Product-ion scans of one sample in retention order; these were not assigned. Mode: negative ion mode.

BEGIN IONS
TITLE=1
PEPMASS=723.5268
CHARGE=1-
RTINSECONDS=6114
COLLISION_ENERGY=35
316.1306 152
387.2832 251
388.2848 316
482.4581 188
520.3140 214
576.6905 320
588.3831 196
610.2415 282
652.4396 179
663.9588 279
668.3591 245
678.6717 590
679.6576 250
680.6254 184
705.9143 999
706.6564 416
708.2983 245
710.5903 281
END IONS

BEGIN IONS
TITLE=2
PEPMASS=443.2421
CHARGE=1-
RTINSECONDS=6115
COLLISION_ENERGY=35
277.1335 105
324.2634 103
327.2447 95
337.2588 106
353.3969 242
355.2763 218
387.3647 495
389.3681 269
396.8415 78
397.4719 95
398.7039 110
399.4888 928
400.3412 55
407.3750 999
415.2439 99
424.2461 77
425.4125 504
426.3300 110
END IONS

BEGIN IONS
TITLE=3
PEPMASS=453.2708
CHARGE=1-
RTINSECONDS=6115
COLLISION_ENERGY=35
408.4507 999
436.1194 39
END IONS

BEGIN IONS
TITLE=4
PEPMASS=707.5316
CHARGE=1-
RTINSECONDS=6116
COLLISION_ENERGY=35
299.2807 999
377.2109 73
547.5278 179
551.7703 73
565.4032 93
579.6303 123
589.3525 84
591.5444 76
615.5137 137
645.4322 136
653.4219 709
661.3183 331
663.3002 388
669.5488 82
670.9881 395
671.7368 74
688.8022 372
689.6796 467
END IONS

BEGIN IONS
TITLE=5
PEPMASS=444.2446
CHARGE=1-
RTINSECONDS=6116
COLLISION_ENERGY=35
295.1578 112
345.0877 98
354.2370 171
358.1286 120
381.2550 222
383.2633 80
387.4074 999
388.3927 97
389.3584 138
390.2979 77
399.4397 622
400.4142 440
401.2573 205
407.2838 157
408.2312 325
415.3413 230
425.3592 680
437.3808 142
END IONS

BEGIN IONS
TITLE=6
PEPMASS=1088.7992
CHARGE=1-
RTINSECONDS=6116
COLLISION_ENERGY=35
700.0071 70
712.4984 249
727.7626 124
741.5089 107
758.9030 451
759.7641 316
790.2839 107
834.5507 43
836.9047 58
915.3252 79
979.6606 47
980.9458 72
984.5281 121
1029.5084 74
1042.7256 999
1043.7498 967
1060.2305 50
1071.4160 274
END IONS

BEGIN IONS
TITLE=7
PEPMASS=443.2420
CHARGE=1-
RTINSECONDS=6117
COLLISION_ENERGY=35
179.0582 93
253.0877 95
259.1458 177
260.2702 188
277.3449 128
351.3983 104
354.3329 108
371.3489 204
383.4359 125
387.3278 254
389.2169 154
397.3592 203
398.3140 188
399.4149 764
407.4006 999
424.4682 388
425.3086 596
439.1000 136
END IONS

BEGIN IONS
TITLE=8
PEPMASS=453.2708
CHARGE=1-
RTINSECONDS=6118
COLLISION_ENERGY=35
408.3629 999
436.1515 47
END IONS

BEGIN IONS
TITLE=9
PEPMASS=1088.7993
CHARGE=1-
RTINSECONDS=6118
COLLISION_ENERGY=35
459.4866 49
535.3460 63
551.6116 138
572.3914 71
581.5699 103
607.2960 69
712.6926 111
713.7644 150
758.5165 389
759.1755 49
759.7902 61
834.1581 110
929.2911 86
943.6169 48
1042.7803 999
1043.6587 944
1071.2100 65
1072.4668 73
END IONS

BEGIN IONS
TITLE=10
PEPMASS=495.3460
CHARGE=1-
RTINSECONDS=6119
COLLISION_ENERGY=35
201.2235 57
240.9712 44
291.1868 31
325.3959 38
334.0774 31
340.2222 56
411.3455 42
431.1590 999
433.3239 95
434.8919 44
451.4754 139
465.8977 56
476.6793 95
477.4767 405
478.4728 192
479.3905 140
480.3305 123
493.5875 37
END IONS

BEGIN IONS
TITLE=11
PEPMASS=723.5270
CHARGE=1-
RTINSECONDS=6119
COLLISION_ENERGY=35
253.1738 889
274.0090 277
315.3306 392
387.4686 999
388.4599 636
445.1994 472
453.4791 891
461.1564 312
471.6519 278
528.8289 506
622.6642 272
661.1169 539
670.9905 280
688.4335 315
697.9152 708
705.4426 702
706.4246 680
707.5856 918
END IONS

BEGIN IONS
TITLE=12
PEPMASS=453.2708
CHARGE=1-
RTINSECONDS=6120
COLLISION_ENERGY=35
407.4450 428
408.3971 999
435.3343 35
436.1546 34
END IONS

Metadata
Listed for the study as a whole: Petroselinum crispum, blank sample
MS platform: LTQ-FT (Thermo Fisher Scientific)
Sample: tissue: root; treatment: cultivation shelf grown, 15N labeled; cultivar: Paramount
Project: LC-MS analysis of parsley
